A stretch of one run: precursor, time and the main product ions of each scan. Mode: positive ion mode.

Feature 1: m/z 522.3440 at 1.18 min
522.346 [100]
184.073 [46]
516.305 [34]
185.077 [20]
457.232 [16]
186.078 [12]
482.322 [3]
504.333 [3]
478.322 [3]

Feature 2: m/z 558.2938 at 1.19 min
558.295 [100]
522.345 [22]
532.278 [21]
499.222 [21]
473.203 [6]
162.956 [5]
516.307 [3]
184.074 [3]
457.232 [2]
532.394 [1]

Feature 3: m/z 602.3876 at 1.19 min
544.340 [100]
582.295 [84]
184.073 [31]
523.222 [24]
558.296 [18]
602.392 [13]

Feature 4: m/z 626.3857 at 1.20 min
606.293 [100]
568.339 [83]
547.221 [27]
544.337 [25]
184.073 [17]
582.298 [9]

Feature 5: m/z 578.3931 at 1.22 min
184.074 [100]
520.338 [57]
544.338 [16]
526.328 [10]
125.000 [7]
578.393 [5]

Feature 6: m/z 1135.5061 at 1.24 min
1135.505 [100]
1061.651 [23]
568.337 [12]
616.175 [5]
1037.650 [1]
542.322 [1]

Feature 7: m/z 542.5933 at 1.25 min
483.248 [100]
494.324 [40]
184.073 [14]
337.273 [13]
146.981 [11]
104.107 [6]
476.314 [5]

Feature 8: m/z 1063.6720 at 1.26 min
1063.666 [100]
544.339 [12]
520.339 [12]
184.073 [4]
1060.252 [1]
568.339 [1]
502.328 [1]
526.327 [1]
623.439 [1]
647.437 [1]

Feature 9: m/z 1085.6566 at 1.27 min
1085.653 [100]
1063.670 [69]
544.339 [17]
520.338 [15]
542.321 [7]
566.321 [7]

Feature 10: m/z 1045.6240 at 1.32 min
544.339 [100]
1045.623 [74]
520.339 [65]
184.073 [8]

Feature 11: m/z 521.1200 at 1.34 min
184.073 [100]
503.333 [50]
185.076 [30]
104.108 [21]
125.000 [7]
105.111 [5]
502.329 [4]
86.098 [4]

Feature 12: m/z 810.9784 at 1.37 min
634.452 [100]
810.977 [47]
617.180 [28]
617.425 [21]
558.292 [18]
104.107 [16]
522.343 [15]
520.338 [12]
502.331 [11]
582.290 [10]

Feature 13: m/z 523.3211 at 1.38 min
478.290 [100]
337.273 [68]
184.073 [44]
186.077 [30]
505.337 [30]
185.075 [26]
460.283 [16]
104.107 [9]
187.081 [6]
521.681 [6]

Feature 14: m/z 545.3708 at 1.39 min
184.073 [100]
527.332 [39]
185.076 [21]
104.108 [17]
124.999 [5]
543.602 [4]
105.111 [4]

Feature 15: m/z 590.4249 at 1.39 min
545.342 [100]
184.073 [58]
590.424 [29]
527.331 [21]
185.076 [14]
531.247 [8]
573.397 [7]
124.999 [4]

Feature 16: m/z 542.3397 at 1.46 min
483.248 [100]
184.074 [44]
520.339 [43]
502.329 [13]
104.107 [11]
337.273 [7]
146.981 [5]

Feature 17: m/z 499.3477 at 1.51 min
499.347 [100]
184.072 [27]
186.078 [20]
185.076 [16]
481.335 [5]
187.080 [5]
124.998 [2]
443.270 [1]
496.340 [1]

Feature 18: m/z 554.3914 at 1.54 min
496.339 [100]
184.073 [29]
546.355 [20]
554.392 [8]
478.327 [5]

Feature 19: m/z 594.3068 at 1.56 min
594.307 [100]
522.354 [69]
184.073 [57]
534.286 [7]
478.260 [5]
504.342 [4]
449.198 [4]
104.107 [3]
437.200 [3]

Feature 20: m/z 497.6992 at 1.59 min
184.073 [100]
479.333 [43]
185.076 [31]
104.108 [18]
125.000 [8]
105.111 [6]
314.277 [6]
86.098 [4]

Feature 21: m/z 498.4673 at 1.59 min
184.074 [100]
185.077 [40]
480.336 [39]
186.078 [25]
104.108 [18]
125.000 [7]
105.110 [6]
479.332 [5]

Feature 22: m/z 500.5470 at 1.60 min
498.345 [100]
184.073 [40]
185.076 [20]
480.335 [20]
186.077 [17]
315.280 [4]

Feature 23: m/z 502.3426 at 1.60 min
500.351 [100]
502.348 [93]
498.344 [47]
443.274 [28]
480.332 [17]
186.079 [11]
184.073 [10]
361.275 [9]
482.342 [8]
185.076 [7]

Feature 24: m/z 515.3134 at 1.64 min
515.311 [100]
512.412 [86]
327.200 [36]
478.327 [36]
104.107 [24]
495.385 [10]
313.272 [10]
478.259 [9]
449.196 [8]
240.098 [5]

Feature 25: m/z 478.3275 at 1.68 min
478.328 [100]
468.388 [92]
283.175 [54]
451.361 [22]
461.182 [9]
436.174 [5]
177.112 [4]
419.258 [4]

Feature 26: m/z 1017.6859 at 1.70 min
1017.685 [100]
522.356 [12]
496.340 [11]
184.073 [2]
1014.421 [1]
1011.150 [1]
625.454 [1]
504.344 [1]
478.330 [1]
599.439 [1]

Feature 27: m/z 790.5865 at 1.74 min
790.588 [100]
746.560 [16]
591.357 [12]
547.329 [3]
133.085 [3]
177.111 [2]
773.557 [1]
221.139 [1]

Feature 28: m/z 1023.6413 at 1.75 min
790.586 [100]
496.338 [28]
591.357 [14]
544.338 [5]

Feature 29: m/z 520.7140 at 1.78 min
184.073 [100]
454.292 [48]
313.274 [36]
502.327 [23]
429.318 [16]
461.252 [13]
104.107 [12]
436.281 [12]
496.339 [10]
518.320 [8]

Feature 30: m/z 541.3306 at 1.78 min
520.338 [100]
504.345 [41]
184.073 [35]
541.331 [29]
104.107 [23]
475.212 [14]
522.354 [11]
339.286 [9]
504.277 [9]
502.330 [8]

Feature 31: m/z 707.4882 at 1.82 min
522.355 [100]
707.492 [89]
572.368 [16]
184.073 [15]
504.342 [9]
580.404 [7]

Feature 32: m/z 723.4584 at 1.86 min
723.465 [100]
702.536 [89]
503.306 [17]

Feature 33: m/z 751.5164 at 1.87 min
723.465 [100]
751.517 [49]
702.537 [17]

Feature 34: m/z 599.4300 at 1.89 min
570.456 [100]
371.228 [44]
570.354 [19]
337.205 [16]
599.435 [14]
511.280 [12]
177.112 [6]
133.085 [5]
319.195 [5]
553.432 [4]

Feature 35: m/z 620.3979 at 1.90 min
184.072 [100]
560.302 [12]
570.453 [9]
504.276 [8]
475.208 [6]
617.472 [6]
104.107 [4]

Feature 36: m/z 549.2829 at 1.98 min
184.073 [100]
531.365 [31]
104.107 [18]
530.360 [15]
185.076 [15]
532.276 [12]
490.239 [10]
489.237 [8]
125.000 [6]
531.276 [5]

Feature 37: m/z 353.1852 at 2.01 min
353.188 [100]
335.292 [37]
83.050 [14]
336.300 [12]
336.326 [9]
147.117 [8]
319.298 [5]
159.020 [5]
317.283 [4]
55.057 [4]

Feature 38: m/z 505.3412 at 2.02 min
505.342 [100]
353.188 [73]
446.271 [21]
352.323 [11]
353.323 [8]
336.298 [7]
335.297 [6]
336.324 [5]
297.124 [4]
445.285 [3]

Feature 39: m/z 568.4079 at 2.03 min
510.355 [100]
184.073 [36]
492.342 [11]
568.406 [6]

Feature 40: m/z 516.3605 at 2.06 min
503.334 [100]
516.361 [41]
457.289 [14]
438.378 [8]
447.191 [4]

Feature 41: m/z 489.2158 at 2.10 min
487.361 [100]
377.091 [79]
489.216 [53]
433.154 [42]
321.029 [28]
482.404 [13]
147.020 [10]
283.175 [6]
165.031 [5]

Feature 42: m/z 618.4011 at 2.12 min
88.114 [100]
531.274 [67]
576.331 [54]
263.128 [12]
119.086 [10]
397.201 [9]
411.182 [4]
133.065 [4]

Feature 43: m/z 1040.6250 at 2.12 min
510.357 [100]
618.379 [22]
1040.622 [18]
553.256 [4]

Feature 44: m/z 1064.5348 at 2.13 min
576.332 [100]
510.356 [46]
531.274 [26]
1064.542 [12]
1040.623 [11]

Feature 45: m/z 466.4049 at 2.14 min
459.308 [100]
466.408 [64]
377.326 [56]
195.121 [30]
394.350 [22]
239.149 [18]
333.253 [8]
133.084 [4]

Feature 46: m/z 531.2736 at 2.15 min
531.274 [100]
119.086 [63]
184.074 [45]
524.372 [22]
133.065 [11]
397.202 [6]
411.180 [6]
307.118 [4]
263.128 [4]
506.358 [3]

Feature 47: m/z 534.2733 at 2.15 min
433.154 [100]
531.273 [82]
534.275 [69]
377.091 [18]
531.381 [14]
119.085 [8]
489.219 [7]
411.182 [6]
524.371 [6]
397.201 [6]

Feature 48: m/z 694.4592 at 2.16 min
589.323 [100]
694.459 [43]
632.390 [25]
184.073 [7]

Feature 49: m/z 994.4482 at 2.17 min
489.215 [100]
694.461 [78]
589.325 [63]
994.447 [48]
506.240 [40]
433.154 [21]
377.092 [15]
977.423 [12]
632.386 [11]
921.359 [10]

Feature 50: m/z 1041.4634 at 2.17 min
553.255 [100]
1041.462 [50]
489.216 [26]
510.357 [13]
511.359 [11]
433.155 [8]
589.325 [8]
506.240 [8]
994.451 [7]
694.461 [7]

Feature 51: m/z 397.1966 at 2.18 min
377.266 [100]
119.086 [16]
337.273 [14]
377.093 [13]
397.199 [13]
355.279 [10]
321.028 [9]
263.240 [8]
332.220 [7]
331.216 [7]

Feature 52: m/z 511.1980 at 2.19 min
511.197 [100]
455.136 [27]
399.307 [12]
184.072 [8]
422.382 [5]
493.346 [3]
185.076 [2]
473.146 [1]

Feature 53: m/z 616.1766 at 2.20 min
616.177 [100]
569.229 [66]
553.255 [23]
557.161 [9]

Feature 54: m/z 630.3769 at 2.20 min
616.175 [100]
569.228 [23]
557.163 [17]
630.378 [13]
553.256 [10]

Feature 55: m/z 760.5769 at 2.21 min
760.577 [100]
716.551 [98]
503.305 [20]
547.332 [13]
133.086 [6]
177.112 [4]
616.177 [4]

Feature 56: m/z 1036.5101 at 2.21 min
760.576 [100]
716.551 [49]
531.272 [35]
547.336 [27]
548.300 [20]
1036.510 [13]
546.353 [7]
503.306 [6]

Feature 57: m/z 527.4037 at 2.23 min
355.282 [100]
184.074 [92]
186.078 [59]
149.023 [57]
185.076 [48]
187.079 [17]
331.218 [12]
510.182 [11]
313.206 [11]
391.285 [11]

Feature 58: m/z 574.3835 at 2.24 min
562.328 [100]
503.253 [26]
574.386 [21]

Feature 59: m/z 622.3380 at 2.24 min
562.326 [100]
622.338 [72]
574.389 [32]
503.251 [22]
184.073 [9]
558.349 [6]

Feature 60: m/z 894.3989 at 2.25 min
894.399 [100]
656.170 [71]
677.477 [33]
737.481 [30]
617.179 [13]
672.526 [7]
594.168 [4]
638.159 [4]

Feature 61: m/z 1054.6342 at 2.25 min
524.371 [100]
656.170 [54]
894.400 [45]
1054.640 [19]
184.073 [9]
737.480 [7]
677.480 [6]

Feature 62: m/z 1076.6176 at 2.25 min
546.355 [100]
1076.622 [40]
524.372 [19]
487.281 [5]

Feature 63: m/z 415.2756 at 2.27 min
151.096 [100]
331.217 [63]
333.300 [59]
415.282 [51]
350.327 [45]
313.207 [43]
373.231 [15]
119.086 [11]
355.221 [7]
133.084 [7]

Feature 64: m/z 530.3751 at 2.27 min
530.378 [100]
522.355 [76]
471.303 [26]
184.073 [18]
341.307 [10]
274.275 [5]
504.345 [5]
415.279 [4]
331.215 [3]

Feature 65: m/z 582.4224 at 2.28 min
524.371 [100]
546.352 [93]
487.280 [82]
341.306 [40]
184.073 [35]
146.983 [11]
582.425 [9]
506.362 [4]

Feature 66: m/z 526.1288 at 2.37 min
184.074 [100]
508.367 [50]
185.077 [39]
186.078 [23]
104.108 [22]
507.364 [8]
105.111 [7]
125.000 [6]
343.312 [4]

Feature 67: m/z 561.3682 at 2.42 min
561.376 [100]
540.446 [40]
327.203 [15]
523.417 [3]

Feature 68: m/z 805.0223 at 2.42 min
805.028 [100]
561.375 [45]
543.344 [7]
104.107 [6]
506.360 [5]
524.372 [4]
543.846 [3]
562.321 [3]
540.448 [2]

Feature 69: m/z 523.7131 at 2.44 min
184.074 [100]
506.361 [56]
104.108 [22]
341.305 [8]
125.000 [7]
86.098 [5]

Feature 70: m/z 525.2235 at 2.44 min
184.074 [100]
507.364 [87]
185.076 [39]
104.108 [25]
342.309 [10]
105.111 [10]
125.000 [9]
523.699 [9]
506.361 [7]
86.098 [5]

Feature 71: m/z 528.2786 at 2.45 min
184.073 [100]
525.374 [43]
185.076 [35]
507.363 [31]
342.308 [11]
125.000 [10]
186.078 [9]
510.375 [6]

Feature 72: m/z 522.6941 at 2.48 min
496.418 [100]
283.175 [59]
184.073 [34]
496.339 [21]
479.393 [18]
504.342 [5]
133.087 [4]

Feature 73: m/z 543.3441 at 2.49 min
526.376 [100]
184.073 [18]
543.344 [15]
506.359 [15]
508.366 [13]
104.107 [9]
185.077 [8]
527.380 [6]
186.078 [6]
341.305 [5]

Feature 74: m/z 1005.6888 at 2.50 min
524.371 [100]
1005.687 [39]
487.278 [25]
546.351 [12]

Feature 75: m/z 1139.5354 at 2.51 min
1139.541 [100]
524.371 [43]
1005.686 [16]
616.176 [4]

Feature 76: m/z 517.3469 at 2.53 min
517.349 [100]
482.324 [56]
341.305 [49]
464.314 [14]
310.310 [4]
421.269 [2]

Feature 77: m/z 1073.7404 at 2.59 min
581.242 [100]
525.179 [48]
637.304 [33]
1073.750 [32]
393.086 [17]
337.023 [15]
469.115 [12]

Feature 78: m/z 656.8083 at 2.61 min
639.312 [100]
640.315 [53]
583.248 [42]
637.305 [33]
584.250 [16]
581.242 [11]
582.246 [10]
527.185 [9]
638.309 [8]
526.184 [5]

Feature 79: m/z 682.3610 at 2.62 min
682.364 [100]
637.306 [18]
659.288 [14]
581.243 [8]
525.180 [2]

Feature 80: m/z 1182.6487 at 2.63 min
546.354 [100]
1182.653 [54]
524.371 [37]
1160.667 [7]
487.280 [4]

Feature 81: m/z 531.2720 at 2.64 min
531.275 [100]
119.086 [70]
413.324 [33]
133.065 [12]
397.202 [9]
263.128 [7]
411.181 [6]
307.120 [4]

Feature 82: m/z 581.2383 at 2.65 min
581.243 [100]
531.274 [44]
525.181 [15]
576.334 [8]
337.025 [6]
393.087 [6]
397.204 [4]
263.128 [3]
413.322 [3]
411.182 [2]

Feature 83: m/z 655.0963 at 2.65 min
638.307 [100]
582.246 [45]
637.305 [40]
581.243 [30]
526.185 [13]
525.181 [10]
639.957 [6]
639.361 [5]
393.087 [4]

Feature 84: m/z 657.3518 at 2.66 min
640.316 [100]
582.247 [37]
584.252 [28]
638.310 [26]
637.305 [15]
581.244 [14]
526.185 [13]
583.249 [11]
525.181 [7]
639.312 [7]

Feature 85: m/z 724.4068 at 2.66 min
724.411 [100]
88.113 [20]
640.314 [13]
584.251 [8]
659.286 [4]
637.302 [3]
660.289 [3]
583.250 [3]
638.310 [2]
581.244 [2]

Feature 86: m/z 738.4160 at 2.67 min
738.419 [100]
724.410 [65]
637.304 [26]
102.129 [20]
581.242 [9]
102.092 [3]

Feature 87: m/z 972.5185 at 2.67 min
637.305 [100]
654.332 [35]
638.312 [26]
581.244 [15]
655.337 [7]

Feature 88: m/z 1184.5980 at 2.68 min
531.276 [100]
1184.601 [48]
637.306 [34]
548.301 [10]
581.243 [9]
638.310 [6]
397.201 [4]
654.332 [4]

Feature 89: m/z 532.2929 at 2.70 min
119.086 [100]
120.089 [44]
133.064 [19]
398.204 [16]
263.128 [13]
412.182 [12]
264.132 [10]
134.068 [7]
397.200 [7]
308.122 [5]

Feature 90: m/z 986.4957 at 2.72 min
682.362 [100]
637.304 [98]
654.331 [26]
560.369 [22]
683.366 [21]
638.306 [18]
581.242 [13]
501.295 [9]
553.256 [9]
525.379 [6]

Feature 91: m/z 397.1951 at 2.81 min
379.282 [100]
397.197 [12]
119.085 [12]
339.289 [6]
265.251 [5]

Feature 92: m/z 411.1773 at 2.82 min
379.282 [100]
397.205 [14]
133.064 [9]
397.293 [6]
357.306 [5]
265.248 [4]

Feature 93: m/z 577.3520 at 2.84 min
532.277 [100]
531.273 [49]
119.085 [31]
263.128 [11]
120.089 [11]
397.201 [8]
398.203 [8]
133.064 [7]
264.131 [5]

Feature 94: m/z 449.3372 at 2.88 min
413.266 [100]
59.063 [42]
449.339 [30]
301.141 [7]

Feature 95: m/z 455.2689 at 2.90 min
339.219 [100]
455.268 [83]
414.267 [67]
357.226 [37]
395.243 [36]
393.296 [30]
149.024 [25]
151.028 [16]
150.026 [15]
321.210 [12]

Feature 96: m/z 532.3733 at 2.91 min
510.390 [100]
119.085 [66]
120.089 [25]
532.371 [16]
133.063 [11]
398.202 [9]
412.182 [7]
263.127 [7]
264.130 [6]
473.301 [6]

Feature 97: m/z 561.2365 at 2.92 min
553.255 [100]
561.237 [32]
538.389 [6]
502.297 [5]

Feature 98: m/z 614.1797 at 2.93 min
561.234 [100]
553.254 [79]
614.176 [36]
561.372 [32]
502.296 [11]
555.169 [7]
538.390 [6]
554.260 [5]

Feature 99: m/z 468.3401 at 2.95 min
468.345 [100]
383.329 [94]
357.299 [20]
339.290 [19]
425.303 [18]
450.336 [17]
265.250 [13]
283.175 [8]
374.325 [5]
247.242 [5]

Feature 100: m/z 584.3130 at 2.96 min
539.254 [100]
584.313 [36]
159.080 [21]
483.192 [12]
556.269 [8]
175.015 [4]
556.444 [4]
231.076 [4]

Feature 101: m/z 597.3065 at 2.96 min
597.308 [100]
539.256 [94]
584.313 [74]
59.062 [17]
159.080 [12]
483.196 [10]
556.274 [9]
455.140 [6]
584.399 [6]
584.433 [6]

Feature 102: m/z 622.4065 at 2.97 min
616.176 [100]
622.409 [20]
557.161 [16]
184.072 [7]

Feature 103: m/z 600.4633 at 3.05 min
589.327 [100]
531.275 [75]
576.331 [19]
600.459 [10]
263.122 [6]
569.230 [5]
411.185 [5]

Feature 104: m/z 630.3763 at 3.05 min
618.375 [100]
531.272 [95]
618.181 [88]
589.327 [68]
119.084 [18]
100.113 [17]
576.326 [16]
263.126 [13]
600.465 [13]
559.180 [12]

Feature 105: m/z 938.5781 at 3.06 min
531.274 [100]
637.305 [97]
581.244 [46]
654.327 [15]
391.285 [14]
525.182 [11]
938.576 [11]
618.187 [11]
618.371 [10]
119.086 [9]

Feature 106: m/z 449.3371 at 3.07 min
413.266 [100]
59.062 [39]
449.338 [19]
301.138 [7]

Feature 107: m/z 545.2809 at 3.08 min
435.168 [100]
413.265 [70]
229.002 [45]
449.335 [37]
545.283 [32]
183.042 [22]
379.105 [11]
165.031 [5]
301.139 [4]
361.091 [4]

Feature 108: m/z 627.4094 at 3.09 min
431.387 [100]
624.445 [52]
165.090 [29]
219.174 [22]
607.421 [13]
627.414 [11]

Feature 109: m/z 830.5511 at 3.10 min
830.547 [100]
431.389 [24]
184.072 [18]
219.174 [18]
624.443 [15]
531.270 [12]
627.412 [12]
812.534 [8]
607.414 [6]
627.447 [5]

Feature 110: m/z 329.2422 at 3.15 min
327.289 [100]
329.242 [95]
327.079 [11]
152.068 [6]
327.250 [5]
271.272 [4]

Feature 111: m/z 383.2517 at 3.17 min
327.291 [100]
383.256 [92]
341.235 [77]
359.247 [61]
345.299 [40]
381.297 [35]
323.227 [16]
253.253 [13]
351.309 [9]
362.315 [7]

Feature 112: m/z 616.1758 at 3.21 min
616.175 [100]
552.401 [94]
184.072 [30]
546.348 [11]
557.162 [10]
534.391 [10]
487.279 [7]

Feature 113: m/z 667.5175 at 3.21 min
616.174 [100]
667.516 [47]
552.401 [40]
557.165 [25]
607.495 [13]
341.237 [9]
616.348 [7]
359.243 [6]
546.354 [5]
327.220 [4]

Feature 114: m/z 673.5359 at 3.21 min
329.242 [100]
616.178 [89]
667.518 [84]
673.533 [66]
552.402 [25]
345.234 [21]
607.498 [18]
557.160 [17]
327.222 [16]
367.282 [15]

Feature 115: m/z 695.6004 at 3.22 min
351.308 [100]
329.244 [60]
695.601 [30]
673.536 [25]
667.517 [21]
616.176 [18]
367.282 [9]
552.406 [8]
557.157 [5]
607.495 [4]

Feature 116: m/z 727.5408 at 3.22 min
719.560 [100]
667.518 [68]
443.266 [15]
607.494 [9]
727.546 [8]
700.454 [5]
327.219 [5]
383.250 [5]
341.237 [4]

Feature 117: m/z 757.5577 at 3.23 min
667.516 [100]
413.265 [96]
719.559 [62]
757.552 [20]
443.268 [18]
345.231 [13]
727.547 [12]
327.221 [10]
607.494 [9]
341.235 [7]

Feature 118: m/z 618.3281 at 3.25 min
618.331 [100]
602.356 [46]
559.171 [2]

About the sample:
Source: Mus musculus
Sample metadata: material: plasma; treatment: maternal Mediterranean diet plus BPA; time: 10 months
Project: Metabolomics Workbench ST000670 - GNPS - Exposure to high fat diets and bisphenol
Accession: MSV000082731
